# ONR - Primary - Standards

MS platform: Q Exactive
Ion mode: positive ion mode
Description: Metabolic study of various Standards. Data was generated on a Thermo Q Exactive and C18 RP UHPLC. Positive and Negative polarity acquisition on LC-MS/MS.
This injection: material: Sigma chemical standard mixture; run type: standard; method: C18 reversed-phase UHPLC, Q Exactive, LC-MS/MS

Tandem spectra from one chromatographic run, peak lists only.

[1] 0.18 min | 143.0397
|M/Z|Abund|
|---|---|
|60.9869|2|
|78.9972|6|
|84.9599|40|
|97.0077|23|
|102.0131|8|
|102.9704|8|
|120.0237|100|
|143.0395|2|

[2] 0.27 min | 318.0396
|M/Z|Abund|
|---|---|
|114.0664|11|
|203.9832|10|
|204.9814|100|
|205.9819|9|
|221.9742|3|
|222.9922|10|
|273.0556|2|
|300.0756|4|
|318.0424|4|

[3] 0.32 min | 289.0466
|M/Z|Abund|
|---|---|
|102.0918|3|
|113.0349|2|
|149.0779|3|
|175.9875|2|
|176.0070|4|
|189.1087|6|
|192.0361|3|
|193.9986|100|
|195.9970|8|
|204.0366|6|
|210.9832|4|
|225.9915|3|
|246.0476|3|
|248.8996|2|
|270.9514|2|
|287.0561|10|
|289.0481|53|

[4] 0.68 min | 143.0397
|M/Z|Abund|
|---|---|
|60.9868|3|
|78.9973|5|
|84.9598|36|
|97.0077|23|
|102.0131|8|
|102.9703|6|
|120.0237|100|
|143.0399|2|

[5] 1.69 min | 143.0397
|M/Z|Abund|
|---|---|
|60.9581|2|
|60.9869|2|
|78.9972|5|
|84.9599|38|
|97.0077|22|
|102.0130|8|
|102.9704|6|
|120.0237|100|
|120.9806|2|

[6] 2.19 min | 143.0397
|M/Z|Abund|
|---|---|
|60.9581|2|
|60.9868|3|
|78.9972|7|
|79.0181|4|
|84.9599|23|
|97.0078|23|
|102.0131|9|
|102.9705|4|
|120.0237|100|

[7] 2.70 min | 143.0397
|M/Z|Abund|
|---|---|
|60.9582|3|
|60.9869|3|
|78.9972|6|
|79.0181|3|
|84.9598|16|
|97.0077|24|
|102.0131|8|
|102.9703|2|
|120.0237|100|
|143.0396|2|

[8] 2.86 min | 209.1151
|M/Z|Abund|
|---|---|
|51.9834|4|
|72.0657|5|
|84.9599|100|
|85.9633|6|
|102.9704|10|
|125.9862|12|
|143.9969|9|
|145.0009|6|
|172.7978|6|
|186.9650|11|
|207.0954|6|
|209.1148|58|

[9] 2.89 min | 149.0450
|M/Z|Abund|
|---|---|
|73.0472|18|
|89.9401|35|
|90.9036|17|
|91.0576|26|
|97.0079|31|
|107.9509|100|
|120.0238|20|
|121.0291|31|
|122.0194|24|
|125.9616|67|
|130.0292|53|
|130.9668|60|
|131.0322|15|
|149.0453|93|

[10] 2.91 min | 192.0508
|M/Z|Abund|
|---|---|
|150.0449|8|
|151.0242|23|
|151.0419|7|
|152.0243|3|
|167.0556|5|
|168.0556|23|
|169.0347|100|
|169.0521|22|
|170.0347|15|
|171.0138|2|
|171.0316|8|

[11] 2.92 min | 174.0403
|M/Z|Abund|
|---|---|
|99.0035|3|
|122.0195|14|
|132.0036|3|
|132.0808|4|
|133.9266|2|
|150.0143|16|
|150.9732|4|
|151.0247|32|
|151.9376|5|
|168.9845|18|
|169.0349|100|
|170.0346|3|

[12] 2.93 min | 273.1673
|M/Z|Abund|
|---|---|
|169.0174|26|
|187.0279|100|
|205.0386|25|
|210.0437|12|
|273.1672|51|

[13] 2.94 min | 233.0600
|M/Z|Abund|
|---|---|
|56.9653|6|
|95.0492|5|
|123.0114|2|
|151.0067|3|
|169.0173|19|
|187.0279|100|
|188.0316|4|
|205.0388|21|
|210.0441|4|

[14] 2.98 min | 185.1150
|M/Z|Abund|
|---|---|
|60.9582|4|
|62.0630|2|
|70.9809|2|
|84.9598|89|
|102.9703|16|
|120.9649|3|
|120.9807|3|
|125.9864|3|
|143.9969|5|
|162.0076|5|
|185.1150|100|

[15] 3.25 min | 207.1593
|M/Z|Abund|
|---|---|
|84.9599|100|
|102.9704|14|
|120.9811|4|
|125.9864|14|
|143.9969|24|
|149.0599|3|
|184.9691|4|

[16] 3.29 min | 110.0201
|M/Z|Abund|
|---|---|
|67.0545|6|
|77.9989|14|
|81.0700|3|
|87.0042|100|
|96.0092|10|

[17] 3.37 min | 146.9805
|M/Z|Abund|
|---|---|
|56.9012|3|
|64.9278|19|
|64.9553|5|
|78.9974|4|
|91.0544|3|
|97.0080|19|
|105.0703|5|
|105.9541|7|
|119.0856|5|
|122.0197|22|
|123.0231|17|
|123.9645|100|
|124.0151|91|
|128.9505|6|
|130.0293|15|
|134.9779|3|
|142.0255|5|
|146.9808|4|

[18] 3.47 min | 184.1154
|M/Z|Abund|
|---|---|
|60.9581|34|
|61.0108|6|
|62.9900|4|
|75.0264|4|
|77.0054|15|
|79.0211|8|
|81.0700|26|
|84.9599|100|
|93.0366|14|
|95.0160|42|
|101.9501|7|
|101.9842|14|
|102.9701|18|
|113.9635|5|
|118.9673|14|
|119.9949|7|
|120.9656|6|
|125.9861|7|
|143.9967|5|
|161.0991|29|
|162.0071|15|
|184.1134|5|

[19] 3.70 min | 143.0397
|M/Z|Abund|
|---|---|
|56.9654|3|
|60.9582|6|
|70.0129|7|
|78.9973|5|
|79.0181|39|
|84.9599|10|
|88.0233|15|
|97.0077|22|
|102.0132|9|
|102.9703|2|
|120.0237|100|
|143.0403|2|

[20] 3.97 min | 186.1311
|M/Z|Abund|
|---|---|
|56.0452|12|
|60.9072|11|
|61.0111|23|
|62.9902|15|
|75.0262|16|
|79.0213|91|
|84.9598|82|
|88.0214|28|
|93.0368|83|
|95.0156|17|
|98.9863|20|
|102.9703|15|
|163.1150|100|
|170.9369|15|

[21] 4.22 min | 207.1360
|M/Z|Abund|
|---|---|
|84.9599|100|
|102.9704|18|
|120.9810|5|
|125.9864|19|
|143.9969|32|
|162.0076|3|
|207.1368|3|

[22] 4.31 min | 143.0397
|M/Z|Abund|
|---|---|
|60.9582|7|
|70.0130|3|
|78.9973|6|
|79.0181|17|
|84.9599|12|
|88.0232|7|
|97.0077|22|
|102.0131|9|
|102.9703|2|
|120.0237|100|

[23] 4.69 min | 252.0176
|M/Z|Abund|
|---|---|
|228.0222|23|
|229.0015|100|
|229.0207|13|
|230.0013|24|
|230.9994|11|
|247.0123|14|

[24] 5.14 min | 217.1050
|M/Z|Abund|
|---|---|
|90.1233|6|
|99.0711|7|
|122.1008|7|
|135.9265|10|
|152.9643|9|
|153.9368|13|
|217.1051|100|

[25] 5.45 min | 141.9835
|M/Z|Abund|
|---|---|
|56.9427|3|
|56.9652|7|
|58.9611|2|
|59.9308|16|
|60.0449|3|
|60.9581|17|
|70.0129|14|
|72.9375|15|
|74.0967|3|
|75.1001|6|
|78.9973|7|
|79.0181|78|
|88.0233|33|
|90.9477|7|
|97.0076|21|
|100.9570|5|
|102.0130|6|
|113.9639|15|
|118.9675|91|
|120.0237|100|
|141.9836|3|

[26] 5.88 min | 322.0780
|M/Z|Abund|
|---|---|
|267.0001|2|
|281.0506|13|
|283.0302|15|
|284.0306|2|
|299.0614|100|
|300.0623|13|

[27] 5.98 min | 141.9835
|M/Z|Abund|
|---|---|
|56.9427|2|
|56.9654|13|
|58.9610|6|
|59.9308|10|
|60.0448|3|
|60.9581|17|
|70.0129|24|
|72.9376|10|
|75.1000|7|
|78.9972|2|
|79.0181|100|
|88.0233|44|
|90.9478|3|
|97.0075|14|
|100.9565|3|
|102.0130|3|
|113.9637|9|
|118.9675|65|
|120.0237|47|

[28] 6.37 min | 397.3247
|M/Z|Abund|
|---|---|
|181.1953|6|
|379.3144|100|
|380.3160|10|
|383.1535|7|
|397.3242|25|

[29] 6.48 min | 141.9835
|M/Z|Abund|
|---|---|
|56.9654|9|
|58.9611|4|
|59.9307|7|
|60.0448|2|
|60.9582|10|
|70.0130|24|
|72.9375|6|
|75.1000|5|
|79.0181|100|
|88.0233|41|
|97.0077|5|
|113.9637|4|
|118.9675|43|
|120.0237|22|

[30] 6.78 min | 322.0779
|M/Z|Abund|
|---|---|
|252.1864|2|
|267.0001|2|
|281.0507|14|
|283.0302|13|
|299.0614|100|
|300.0614|19|
